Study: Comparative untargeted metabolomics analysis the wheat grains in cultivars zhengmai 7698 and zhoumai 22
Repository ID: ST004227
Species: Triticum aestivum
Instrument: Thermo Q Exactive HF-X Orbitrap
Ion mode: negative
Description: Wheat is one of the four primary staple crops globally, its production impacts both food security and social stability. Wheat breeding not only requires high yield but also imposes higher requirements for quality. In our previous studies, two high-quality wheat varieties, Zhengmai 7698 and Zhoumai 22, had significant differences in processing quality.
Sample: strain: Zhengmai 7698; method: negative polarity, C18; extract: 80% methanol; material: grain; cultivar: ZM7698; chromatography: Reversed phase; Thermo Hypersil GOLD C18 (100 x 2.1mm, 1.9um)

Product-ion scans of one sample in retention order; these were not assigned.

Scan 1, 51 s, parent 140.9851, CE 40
# ProductMz,norm. int.
97.5045,75
94.6101,59
82.3935,58
62.4219,100
58.1745,54

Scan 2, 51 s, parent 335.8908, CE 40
# ProductMz,norm. int.
300.9922,36
261.8920,22
243.8812,22
243.8552,13
218.0354,100
176.9202,14
154.8293,15
141.1608,13
50.9705,13

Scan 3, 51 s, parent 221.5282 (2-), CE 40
# ProductMz,norm. int.
300.9879,20
218.9398,52
206.0230,26
203.8318,10
202.9149,11
202.8874,13
193.9316,11
192.9285,100
190.9999,13
184.8777,11
180.1657,9
177.9146,9
174.9208,47
158.9258,9
158.9074,10
118.8827,10
113.0021,10
107.5386,11
96.5368,11
92.9953,14
91.7520,9
89.1317,12
87.9246,10
62.3681,12
56.7327,9
50.4713,8

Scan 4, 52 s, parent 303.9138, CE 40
# ProductMz,norm. int.
300.9951,63
220.5418,92
220.5170,100
214.5495,44
172.0417,40
102.1491,43
85.7447,47
62.3599,36
51.2448,37

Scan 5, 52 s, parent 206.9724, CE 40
# ProductMz,norm. int.
206.9723,47
162.9821,100
161.0448,17
118.9920,64
75.0020,13
73.0289,4

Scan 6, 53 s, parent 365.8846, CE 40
# ProductMz,norm. int.
300.9989,100
174.9568,59
174.9298,48
159.1389,49
75.9707,56

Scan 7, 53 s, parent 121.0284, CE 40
# ProductMz,norm. int.
121.0284,100
74.9480,4

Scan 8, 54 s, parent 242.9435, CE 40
# ProductMz,norm. int.
174.9554,100
146.9602,78
118.9651,12

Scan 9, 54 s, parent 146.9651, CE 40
# ProductMz,norm. int.
144.6687,78
118.2142,84
84.9905,76
77.6373,82
64.6404,100
63.5519,88
56.5269,74

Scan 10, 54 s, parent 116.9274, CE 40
# ProductMz,norm. int.
116.9274,100
106.0531,9
99.9252,15
51.9805,8

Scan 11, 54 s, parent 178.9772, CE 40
# ProductMz,norm. int.
178.9774,35
150.9532,13
134.9870,100
122.9584,4
90.9970,40

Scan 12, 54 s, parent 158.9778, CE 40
# ProductMz,norm. int.
158.9797,7
130.9826,100
114.9876,8
102.9876,32
86.9927,12
70.9976,6

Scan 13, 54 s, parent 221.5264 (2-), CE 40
# ProductMz,norm. int.
300.9838,27
214.7623,32
214.7359,100
206.0234,22
202.9139,16
192.9286,98
190.9995,15
184.8779,19
176.9336,14
174.9180,48
165.5204,11
161.5918,11
158.9238,15
150.4476,11
103.9198,15
92.9954,11
92.2499,10
62.4123,13
53.2165,10

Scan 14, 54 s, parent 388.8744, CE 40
# ProductMz,norm. int.
370.1281,45
312.6609,49
285.0218,44
214.7483,100
209.2502,45
174.9561,75
146.9616,52
125.0668,39
112.0925,39

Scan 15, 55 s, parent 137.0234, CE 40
# ProductMz,norm. int.
102.0000,78
87.9667,100
55.0003,74

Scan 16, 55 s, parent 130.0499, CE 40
# ProductMz,norm. int.
127.4018,60
111.4055,71
90.9209,72
63.5077,71
63.4750,69
62.3994,100
52.8774,68

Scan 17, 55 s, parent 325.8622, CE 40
# ProductMz,norm. int.
323.0306,42
300.9876,73
279.8604,100

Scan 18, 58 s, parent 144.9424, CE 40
# ProductMz,norm. int.
134.7958,65
113.0258,50
104.2012,56
80.4966,53
79.4204,64
73.8800,67
67.4786,52
62.3905,100

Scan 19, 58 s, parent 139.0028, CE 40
# ProductMz,norm. int.
122.5216,82
62.3760,100
62.3729,99
57.0217,78

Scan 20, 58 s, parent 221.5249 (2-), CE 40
# ProductMz,norm. int.
300.9876,20
218.4696,24
218.4448,64
206.0228,25
202.9147,24
193.9289,13
192.9286,100
191.0004,15
184.8784,14
176.9355,12
176.0232,12
174.9200,45
158.9238,15
112.7563,11
107.5055,12
103.9199,15
97.4178,13
89.3140,13
86.7915,12
77.4745,14
69.3289,11

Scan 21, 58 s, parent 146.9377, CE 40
# ProductMz,norm. int.
87.2569,82
62.3601,100
60.2152,70
51.9341,82

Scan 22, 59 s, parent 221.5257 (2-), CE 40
# ProductMz,norm. int.
301.0061,17
257.6690,8
232.9469,9
218.3428,8
214.9640,100
206.0240,19
203.8329,9
202.9145,13
202.8917,9
192.9285,85
184.8780,10
174.9203,34
162.3621,8
118.8996,9
116.9285,9
115.9207,7
101.0239,11
92.9952,11
91.8352,7
69.3637,7
64.8209,8
62.4095,15
54.3352,8
53.1220,7

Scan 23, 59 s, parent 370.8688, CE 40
# ProductMz,norm. int.
370.8694,100
355.7594,20
306.0515,26
300.9809,31
214.9935,29
214.9498,44
168.0742,18
166.9244,17
79.1032,20

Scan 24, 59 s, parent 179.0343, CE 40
# ProductMz,norm. int.
179.0346,9
150.9533,11
134.9870,100
122.9583,4
90.9970,41

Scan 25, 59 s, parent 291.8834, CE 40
# ProductMz,norm. int.
217.0450,100
170.4021,16
149.1757,12
124.3508,12
115.6583,12
97.4141,13
74.4634,12
62.3833,17

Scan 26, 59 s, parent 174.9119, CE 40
# ProductMz,norm. int.
146.9603,100
118.9652,30

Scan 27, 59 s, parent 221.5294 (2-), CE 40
# ProductMz,norm. int.
303.7611,9
300.9820,11
291.0418,11
218.0466,11
217.9879,9
206.0242,18
192.9283,100
174.9201,37
158.9248,10
145.4865,10
121.3230,8
103.9193,12
92.9950,14

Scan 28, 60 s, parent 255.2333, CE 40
# ProductMz,norm. int.
255.2369,82
219.8456,100
217.0462,32
217.0020,21
208.9736,58
186.9319,87
180.8635,19
170.9885,28
131.1261,21
120.1151,19
107.0274,19

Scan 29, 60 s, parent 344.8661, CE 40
# ProductMz,norm. int.
301.0102,100
300.9712,97
276.7704,45
180.0384,40
164.9437,44
70.9026,43
50.0487,40

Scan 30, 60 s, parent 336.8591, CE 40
# ProductMz,norm. int.
300.9897,95
281.2844,45
228.1849,40
190.9294,48
146.9390,100
102.9484,75
84.9619,39

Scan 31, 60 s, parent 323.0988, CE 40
# ProductMz,norm. int.
300.9945,100
261.0117,72
186.8572,77
122.0320,78

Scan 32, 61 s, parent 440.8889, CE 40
# ProductMz,norm. int.
392.2419,33
307.0813,33
300.9901,57
296.2733,35
214.2284,100
214.2181,99
214.1688,46
144.9288,31
65.0653,29

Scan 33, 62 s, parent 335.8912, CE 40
# ProductMz,norm. int.
329.7550,9
301.0083,19
300.9716,19
261.8926,18
243.8820,12
215.0724,100

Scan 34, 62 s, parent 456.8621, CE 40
# ProductMz,norm. int.
345.0003,27
287.4287,25
218.5668,100
178.1547,25
151.7205,24
78.6684,25
65.9008,22

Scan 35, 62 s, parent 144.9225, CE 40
# ProductMz,norm. int.
132.3211,100

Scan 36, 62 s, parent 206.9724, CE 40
# ProductMz,norm. int.
206.9722,49
162.9820,100
161.0445,17
118.9919,69
75.0020,15

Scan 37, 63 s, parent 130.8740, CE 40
# ProductMz,norm. int.
81.6076,50
62.4215,100

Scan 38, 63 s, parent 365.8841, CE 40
# ProductMz,norm. int.
301.0021,27
280.3497,10
215.0151,100
158.8754,9
152.1184,10
142.8217,9
127.9069,8
108.9792,10

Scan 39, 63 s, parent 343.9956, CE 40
# ProductMz,norm. int.
300.9847,38
221.1552,100
128.8718,28

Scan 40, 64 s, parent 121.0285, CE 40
# ProductMz,norm. int.
121.0284,100
89.2241,5
75.8868,5
62.0125,5
